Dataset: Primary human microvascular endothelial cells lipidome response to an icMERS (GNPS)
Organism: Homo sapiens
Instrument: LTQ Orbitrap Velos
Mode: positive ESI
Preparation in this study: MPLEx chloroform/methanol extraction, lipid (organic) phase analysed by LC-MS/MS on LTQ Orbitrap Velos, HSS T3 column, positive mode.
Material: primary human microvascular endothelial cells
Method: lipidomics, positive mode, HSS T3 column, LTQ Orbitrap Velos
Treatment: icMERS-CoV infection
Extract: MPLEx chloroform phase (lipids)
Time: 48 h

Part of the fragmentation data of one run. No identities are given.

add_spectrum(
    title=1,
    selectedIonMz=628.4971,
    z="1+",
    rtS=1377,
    mz=np.array([97.101,117.090,133.085,177.111,460.411,473.383,516.350,583.514]),
    intensity=np.array([5,10,94,27,26,5,4,100])
)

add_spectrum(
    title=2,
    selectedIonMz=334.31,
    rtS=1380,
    mz=np.array([95.085,97.101,109.101,110.096,123.116,124.112,127.111,137.132,138.127,141.127,151.148,152.143,155.142,169.158,178.158,180.174,190.158,194.190,204.174,208.169,208.205,218.190,226.179,232.206,236.200,306.314,316.298,334.309]),
    intensity=np.array([15,5,16,3,15,6,21,4,7,30,3,3,14,16,3,36,6,9,6,12,5,6,5,3,7,14,18,100])
)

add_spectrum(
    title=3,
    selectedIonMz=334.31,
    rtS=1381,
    mz=np.array([81.086,123.097,141.113,154.114,168.127,180.169,190.190,194.189,204.192,208.162,218.184,232.258,236.184,246.291,306.292,316.311]),
    intensity=np.array([5,5,20,6,6,14,4,13,5,31,8,4,4,4,5,100])
)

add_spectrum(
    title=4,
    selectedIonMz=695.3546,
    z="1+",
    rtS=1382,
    mz=np.array([307.377,309.198,369.309,411.024,475.440,491.362,501.560,537.477,545.832,563.502,574.680,583.338,594.499,607.227,619.701,621.598,635.518,637.548,639.335,651.479,659.669,660.480,665.275,676.661,677.618,678.493,683.883,686.977]),
    intensity=np.array([6,5,8,9,6,5,5,6,6,7,5,5,5,5,6,5,78,11,36,7,8,7,7,8,50,100,11,94])
)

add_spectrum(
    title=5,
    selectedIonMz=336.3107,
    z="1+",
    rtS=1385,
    mz=np.array([112.073,163.070,224.210,240.258,301.337,319.358]),
    intensity=np.array([22,5,100,4,30,89])
)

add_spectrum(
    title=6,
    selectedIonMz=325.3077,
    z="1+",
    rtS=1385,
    mz=np.array([95.085,97.100,107.085,109.101,111.116,121.101,123.116,125.132,127.111,135.080,135.116,137.132,141.127,149.132,151.148,163.148,165.163,177.163,179.179,191.178,193.194,205.194,211.205,219.209,279.267,289.287,307.262,307.298]),
    intensity=np.array([58,43,12,100,47,28,93,16,16,21,26,53,12,31,42,31,33,17,12,22,11,18,16,10,19,19,50,23])
)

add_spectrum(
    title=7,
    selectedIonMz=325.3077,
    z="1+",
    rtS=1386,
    mz=np.array([95.134,109.066,123.097,125.118,137.122,141.136,151.131,165.173,191.185,193.185,205.238,268.996,279.238,289.270,307.282]),
    intensity=np.array([4,7,11,4,7,4,10,14,6,6,6,4,5,33,100])
)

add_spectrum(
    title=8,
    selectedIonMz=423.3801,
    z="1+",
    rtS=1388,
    mz=np.array([95.085,97.101,109.101,111.080,111.116,121.101,123.116,125.132,127.111,135.116,137.095,137.132,139.111,140.143,149.059,149.132,151.148,163.147,165.163,177.163,179.143,191.179,205.195,233.226,293.152,367.225,387.361,405.371]),
    intensity=np.array([32,27,78,17,25,18,58,10,8,13,16,26,17,23,10,21,47,25,15,14,8,21,12,9,7,8,19,100])
)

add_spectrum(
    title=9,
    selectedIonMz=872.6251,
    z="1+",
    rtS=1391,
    mz=np.array([309.249,353.239,441.340,812.582,855.563]),
    intensity=np.array([44,4,4,5,100])
)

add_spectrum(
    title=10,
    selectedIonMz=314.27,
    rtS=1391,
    mz=np.array([267.336,278.263,296.331,297.328]),
    intensity=np.array([5,23,100,28])
)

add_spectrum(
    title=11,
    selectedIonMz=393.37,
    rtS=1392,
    mz=np.array([95.095,109.084,123.094,137.154,151.136,165.155,193.198,233.265,337.052,338.008,357.369,375.335,376.258]),
    intensity=np.array([4,12,7,4,18,5,6,8,62,5,9,100,49])
)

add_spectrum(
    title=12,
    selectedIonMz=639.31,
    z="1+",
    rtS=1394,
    mz=np.array([394.088,395.090,526.181,527.184,582.243,583.246,639.309]),
    intensity=np.array([8,6,13,27,21,100,17])
)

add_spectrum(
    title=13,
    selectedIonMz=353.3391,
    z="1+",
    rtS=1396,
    mz=np.array([83.057,95.119,109.078,111.089,123.110,125.096,127.103,137.115,149.143,151.108,153.155,165.205,177.172,179.175,191.188,193.163,205.195,207.219,211.161,233.178,247.287,291.283,293.355,297.225,309.320,317.363,335.356,336.304]),
    intensity=np.array([12,34,74,25,63,28,16,43,11,100,7,41,10,27,55,81,9,15,8,20,16,13,10,9,24,78,94,18])
)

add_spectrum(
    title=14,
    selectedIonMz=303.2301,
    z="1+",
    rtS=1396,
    mz=np.array([149.059,173.095,177.090,191.106,201.127,219.137,303.231]),
    intensity=np.array([10,23,9,6,81,7,100])
)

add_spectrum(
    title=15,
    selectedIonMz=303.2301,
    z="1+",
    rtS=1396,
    mz=np.array([107.031,135.122,149.092,163.198,177.175,191.148,201.135,203.202,205.214,217.185,219.137,233.226,247.104,285.234,303.226]),
    intensity=np.array([4,4,9,4,6,24,86,4,4,6,13,13,5,28,100])
)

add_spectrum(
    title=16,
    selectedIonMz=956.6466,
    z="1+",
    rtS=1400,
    mz=np.array([309.280,939.011,939.698]),
    intensity=np.array([43,11,100])
)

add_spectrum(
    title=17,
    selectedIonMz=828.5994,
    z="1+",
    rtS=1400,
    mz=np.array([133.085,309.277]),
    intensity=np.array([10,100])
)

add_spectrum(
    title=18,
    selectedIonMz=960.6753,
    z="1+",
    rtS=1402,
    mz=np.array([309.281,353.261,441.298,900.688,942.838,943.732]),
    intensity=np.array([53,8,7,5,11,100])
)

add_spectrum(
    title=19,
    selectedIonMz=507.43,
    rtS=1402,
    mz=np.array([163.015,283.186,395.311,447.285,448.289,507.436]),
    intensity=np.array([4,30,56,8,5,100])
)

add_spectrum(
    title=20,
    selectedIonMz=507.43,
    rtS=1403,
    mz=np.array([283.232,395.367,396.336,447.390,448.373,471.554,489.443,490.376]),
    intensity=np.array([35,100,6,15,6,5,39,9])
)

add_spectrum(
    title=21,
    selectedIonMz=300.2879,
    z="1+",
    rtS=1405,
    mz=np.array([95.085,97.100,109.100,123.117,239.236,282.278,283.262,300.288]),
    intensity=np.array([11,4,8,5,10,28,96,100])
)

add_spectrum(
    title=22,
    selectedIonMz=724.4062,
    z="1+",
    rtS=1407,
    mz=np.array([283.259,299.896,309.297,358.176,387.399,425.431,441.460,532.289,554.502,611.641,623.491,637.873,638.529,648.569,650.370,660.950,661.677,664.475,665.694,666.677,679.827,688.669,689.572,692.693,705.697,706.713,707.611,715.530]),
    intensity=np.array([12,14,33,7,8,10,8,9,8,9,7,11,26,7,9,12,13,11,14,14,12,16,22,8,10,83,100,32])
)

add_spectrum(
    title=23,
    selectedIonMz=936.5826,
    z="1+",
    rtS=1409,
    mz=np.array([283.355,300.257,637.378,918.854]),
    intensity=np.array([6,100,6,5])
)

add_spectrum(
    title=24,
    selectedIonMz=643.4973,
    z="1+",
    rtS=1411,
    mz=np.array([378.241,445.335,475.369,489.654,490.415,501.452,516.490,531.383,557.522,587.491,613.555,625.602,626.573]),
    intensity=np.array([17,8,15,4,39,9,6,100,82,18,32,16,53])
)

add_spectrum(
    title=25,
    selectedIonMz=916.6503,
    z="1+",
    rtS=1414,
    mz=np.array([309.265,353.291,441.296,856.663,899.598]),
    intensity=np.array([49,5,5,5,100])
)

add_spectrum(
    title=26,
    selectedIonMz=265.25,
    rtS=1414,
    mz=np.array([93.069,95.085,97.064,97.100,107.085,109.100,111.080,111.116,121.100,123.116,125.095,125.132,135.116,137.132,139.111,149.132,151.147,153.127,163.147,165.163,167.142,177.163,181.158,191.178,195.173,209.189,247.241,265.251]),
    intensity=np.array([1,6,3,7,2,6,4,6,5,6,4,2,5,4,4,5,3,3,5,2,2,4,2,3,2,1,16,100])
)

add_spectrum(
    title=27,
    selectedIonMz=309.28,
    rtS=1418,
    mz=np.array([95.109,109.136,111.084,123.098,137.131,151.165,165.182,179.179,183.199,193.209,197.147,207.212,211.195,221.181,225.185,239.253,251.229,253.263,263.255,273.318,291.317]),
    intensity=np.array([6,10,5,9,8,9,22,9,10,8,7,11,6,5,9,5,5,7,12,17,100])
)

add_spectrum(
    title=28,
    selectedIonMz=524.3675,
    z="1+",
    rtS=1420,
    mz=np.array([184.073,227.046,239.046,337.022,393.085,413.053,469.116]),
    intensity=np.array([7,4,28,10,5,11,100])
)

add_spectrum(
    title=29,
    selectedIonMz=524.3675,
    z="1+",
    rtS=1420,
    mz=np.array([184.102,469.116,506.370,507.340]),
    intensity=np.array([7,100,24,5])
)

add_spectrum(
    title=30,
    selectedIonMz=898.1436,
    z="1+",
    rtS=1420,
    mz=np.array([121.101,139.111,340.003,542.122]),
    intensity=np.array([12,15,100,4])
)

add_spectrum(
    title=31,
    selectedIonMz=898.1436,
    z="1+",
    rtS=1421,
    mz=np.array([339.975,523.420,524.099,542.092,881.285]),
    intensity=np.array([15,4,100,28,12])
)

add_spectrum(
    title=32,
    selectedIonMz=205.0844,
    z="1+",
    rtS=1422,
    mz=np.array([121.051,135.168,149.053,187.191]),
    intensity=np.array([8,46,100,8])
)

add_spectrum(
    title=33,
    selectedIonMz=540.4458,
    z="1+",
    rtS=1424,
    mz=np.array([97.101,117.090,123.116,133.085,177.111,283.262,340.319,366.335]),
    intensity=np.array([4,4,21,75,18,14,100,5])
)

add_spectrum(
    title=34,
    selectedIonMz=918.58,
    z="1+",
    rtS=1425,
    mz=np.array([133.085,171.137,227.200,309.277,310.281,311.284,393.086,525.178,581.240,637.303,918.580]),
    intensity=np.array([5,4,5,28,23,7,6,21,100,29,27])
)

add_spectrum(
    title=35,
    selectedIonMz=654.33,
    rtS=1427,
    mz=np.array([149.082,163.137,290.894,296.918,425.479,446.398,469.082,525.170,581.240,616.998,637.302]),
    intensity=np.array([4,4,5,4,5,4,6,16,100,5,57])
)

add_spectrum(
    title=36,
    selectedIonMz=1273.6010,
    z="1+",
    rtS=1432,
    mz=np.array([337.022,393.083,525.177,581.240,637.302]),
    intensity=np.array([5,12,29,100,26])
)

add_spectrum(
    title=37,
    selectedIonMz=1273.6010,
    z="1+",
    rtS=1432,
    mz=np.array([525.193,581.256,637.326]),
    intensity=np.array([13,39,100])
)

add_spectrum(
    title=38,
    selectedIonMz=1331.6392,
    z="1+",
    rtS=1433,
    mz=np.array([548.376,641.508,648.285,678.505,692.292,694.606,697.437,722.667,946.947,951.717,954.604,995.818,1014.526,1015.237,1031.838,1079.702,1088.579,1125.568,1163.791,1177.762,1201.145,1235.242,1255.925,1261.982,1267.859,1271.966,1313.960,1315.011]),
    intensity=np.array([23,27,46,24,42,35,42,43,28,23,51,45,74,100,28,38,24,21,36,64,73,71,34,66,20,53,38,37])
)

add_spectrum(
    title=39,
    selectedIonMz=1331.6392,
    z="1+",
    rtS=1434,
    mz=np.array([419.665,509.517,604.583,654.417,659.319,695.556,711.667,787.451,881.539,923.761,1000.664,1013.134,1034.773,1066.640,1087.449,1105.824,1148.772,1155.924,1176.788,1181.531,1187.819,1225.787,1240.610,1268.463,1277.234,1285.082,1288.122,1314.354]),
    intensity=np.array([20,23,33,25,38,100,25,25,44,42,21,23,25,31,57,63,20,47,27,48,32,21,57,30,54,17,30,79])
)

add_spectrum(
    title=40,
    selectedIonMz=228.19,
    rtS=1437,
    mz=np.array([175.174,193.195,210.258,211.205]),
    intensity=np.array([36,84,14,100])
)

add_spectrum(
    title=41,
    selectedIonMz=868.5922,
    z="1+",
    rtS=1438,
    mz=np.array([133.085,171.137,199.169,227.200,309.277]),
    intensity=np.array([6,34,5,38,100])
)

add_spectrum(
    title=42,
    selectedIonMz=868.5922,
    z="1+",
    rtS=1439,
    mz=np.array([227.200,309.294,851.584]),
    intensity=np.array([10,31,100])
)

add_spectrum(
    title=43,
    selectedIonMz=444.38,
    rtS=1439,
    mz=np.array([92.114,100.920,125.048,161.904,170.098,183.080,204.137,246.184,308.062,351.009,355.425,370.321,372.280,388.210,426.335,426.379]),
    intensity=np.array([22,27,28,23,21,24,33,58,27,23,23,23,29,100,72,23])
)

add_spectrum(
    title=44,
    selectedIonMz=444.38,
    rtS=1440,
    mz=np.array([165.165,206.149,257.275,269.340,274.288,285.270,297.256,311.306,318.225,321.365,333.385,363.416,369.402,370.246,372.396,381.227,384.294,386.419,387.456,388.268,398.287,399.420,400.389,409.317,425.426,426.386,427.361]),
    intensity=np.array([5,4,8,5,5,6,8,4,37,8,6,5,4,6,9,12,11,6,10,35,5,11,5,13,7,100,79])
)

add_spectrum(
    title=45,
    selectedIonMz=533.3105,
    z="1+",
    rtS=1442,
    mz=np.array([265.324,377.305,378.310,379.439,392.462,403.443,405.328,419.349,420.336,421.310,445.220,459.495,473.441,475.406,477.185,487.439,497.412,514.445,515.433,516.493,518.458,524.900]),
    intensity=np.array([5,6,9,5,6,4,11,22,56,40,6,5,13,17,14,6,12,13,100,20,6,5])
)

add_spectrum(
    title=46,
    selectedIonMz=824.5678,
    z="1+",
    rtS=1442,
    mz=np.array([133.085,171.137,227.200,309.277]),
    intensity=np.array([5,11,12,100])
)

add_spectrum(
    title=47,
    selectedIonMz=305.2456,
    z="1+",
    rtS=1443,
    mz=np.array([95.085,107.048,109.100,111.116,123.080,123.116,133.064,135.080,147.080,149.059,149.095,151.075,161.095,163.111,165.090,165.163,175.111,177.127,179.106,189.127,203.142,217.157,221.153,231.173,259.241,287.236,305.246]),
    intensity=np.array([7,6,13,4,4,6,5,57,11,4,20,63,12,6,42,4,76,6,8,6,13,7,4,4,8,5,100])
)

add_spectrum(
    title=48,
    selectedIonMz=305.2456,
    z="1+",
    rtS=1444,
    mz=np.array([85.107,109.113,135.109,149.166,151.099,163.134,165.139,175.148,177.173,179.161,191.235,203.143,217.227,249.124,259.262,287.283]),
    intensity=np.array([4,8,36,26,22,12,32,100,20,7,5,15,12,5,24,76])
)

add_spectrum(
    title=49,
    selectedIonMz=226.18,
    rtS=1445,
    mz=np.array([173.121,191.147,208.169,209.123]),
    intensity=np.array([38,37,100,62])
)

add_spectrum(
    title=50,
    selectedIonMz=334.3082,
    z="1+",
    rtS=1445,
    mz=np.array([95.085,97.101,107.085,109.101,110.096,121.101,123.116,124.111,127.111,138.127,141.127,149.132,152.143,155.142,166.158,169.158,180.174,190.158,194.153,194.189,204.174,208.169,218.189,222.184,236.200,306.314,316.298,334.308]),
    intensity=np.array([43,9,8,36,11,9,20,21,17,19,21,7,8,19,53,16,76,10,10,11,12,12,12,8,12,34,17,100])
)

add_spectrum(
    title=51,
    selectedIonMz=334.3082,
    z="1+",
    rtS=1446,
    mz=np.array([127.058,141.122,166.174,168.113,180.187,194.154,204.170,208.138,218.259,232.278,234.244,246.211,260.166,316.279,317.057]),
    intensity=np.array([7,12,5,5,13,26,4,35,6,4,5,4,4,100,6])
)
